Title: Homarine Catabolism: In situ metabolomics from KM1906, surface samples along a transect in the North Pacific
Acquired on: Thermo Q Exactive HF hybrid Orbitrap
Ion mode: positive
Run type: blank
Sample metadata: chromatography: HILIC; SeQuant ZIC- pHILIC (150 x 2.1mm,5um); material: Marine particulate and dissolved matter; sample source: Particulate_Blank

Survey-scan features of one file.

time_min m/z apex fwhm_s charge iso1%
0.53 369.429 2.5e4 32 - -
0.53 344.316 2.4e4 10 - -
0.56 158.986 3.2e4 21 - -
0.56 181.122 2.5e4 26 - -
0.59 141.114 8.9e4 29 - -
0.59 273.127 5.3e4 41 - -
0.59 290.252 2.5e4 23 - -
0.62 193.134 2.9e4 35 - -
0.64 464.374 6.1e4 104 - -
0.64 438.379 3.0e4 70 - -
0.64 452.296 2.8e4 24 - -
0.68 140.143 6.9e4 97 - -
0.68 95.049 4.0e4 8 - -
0.68 199.181 4.0e4 113 - -
0.68 144.077 3.3e4 48 - -
0.68 268.155 2.7e4 16 - -
0.70 339.088 5.8e4 132 - -
0.70 324.217 4.1e4 89 - -
0.73 94.546 7.9e4 20 - -
0.73 96.056 2.4e4 18 - -
0.76 425.267 3.0e4 73 - -
0.76 318.300 2.7e4 6 - -
0.76 233.112 2.4e4 61 - -
0.78 436.342 9.3e4 329 - -
0.78 246.243 2.6e4 114 - -
0.79 84.012 2.6e4 26 - -
0.82 384.978 4.0e4 67 - -
0.82 95.050 3.5e4 13 - -
0.82 165.139 2.5e4 19 - -
0.82 87.056 2.5e4 115 - -
0.85 62.983 4.3e4 91 - -
0.85 153.091 2.6e4 38 - -
0.87 73.077 5.8e4 23 - -
0.90 89.060 3.3e4 64 - -
0.90 186.953 3.3e4 57 - -
0.93 141.114 8.7e4 25 - -
0.93 144.081 2.6e4 24 - -
0.93 203.184 2.4e4 44 - -
0.96 88.051 2.5e4 40 - -
0.99 384.146 2.9e4 55 - -
1.02 302.306 2.4e4 23 - -
1.02 334.310 2.4e4 43 - -
1.04 198.128 3.5e4 94 - -
1.04 399.395 2.5e4 47 - -
1.07 357.967 5.9e4 90 - -
1.09 239.149 2.5e4 71 - -
1.13 186.197 2.6e4 32 - -
1.15 120.056 3.7e4 12 - -
1.16 94.546 9.3e4 8 - -
1.16 85.052 3.4e4 18 - -
1.16 123.056 2.8e4 22 - -
1.16 340.394 2.4e4 9 - -
1.18 398.994 6.0e4 124 - -
1.18 389.215 2.4e4 33 - -
1.19 96.056 4.0e4 21 - -
1.19 411.989 3.8e4 56 - -
1.19 148.112 3.6e4 8 - -
1.19 107.061 3.2e4 118 - -
1.19 108.045 2.6e4 14 - -
1.19 214.180 2.5e4 56 - -
1.24 205.086 2.5e4 45 - -
1.26 95.050 3.8e4 59 - -
1.30 145.986 2.7e4 72 - -
1.33 94.546 7.4e4 25 - -
1.38 139.050 2.5e4 33 - -
1.39 592.460 2.7e4 16 - -
1.41 335.011 3.3e4 5 - -
1.43 173.129 2.5e4 26 - -
1.46 493.328 3.7e4 28 - -
1.46 216.095 2.7e4 26 - -
1.46 474.894 2.7e4 85 - -
1.49 461.273 6.6e4 11 - -
1.49 104.037 3.8e4 25 - -
1.49 420.333 2.7e4 20 - -
1.50 288.217 4.7e4 10 - -
1.50 340.249 2.4e4 4 - -
1.50 211.169 2.4e4 37 - -
1.52 473.265 6.2e4 10 - -
1.52 243.159 4.2e4 7 - -
1.53 209.117 2.9e4 11 - -
1.53 237.112 2.5e4 6 - -
1.55 404.207 3.6e4 10 - -
1.55 181.122 2.5e4 40 - -
1.56 243.183 4.0e4 11 - -
1.56 330.264 2.6e4 110 - -
1.56 314.233 2.6e4 9 - -
1.56 160.023 2.5e4 11 - -
1.58 159.065 2.5e4 11 - -
1.60 255.159 9.3e4 8 - -
1.60 272.186 6.3e4 8 - -
1.60 211.109 2.9e4 8 - -
1.61 98.985 7.8e4 16 - -
1.64 316.212 7.7e4 15 - -
1.64 359.139 3.6e4 12 - -
1.64 229.199 3.3e4 90 - -
1.64 239.128 3.3e4 28 - -
1.66 209.154 3.8e4 52 - -
1.67 217.107 6.3e4 9 - -
1.67 217.162 4.5e4 10 - -
1.67 191.164 3.1e4 28 - -
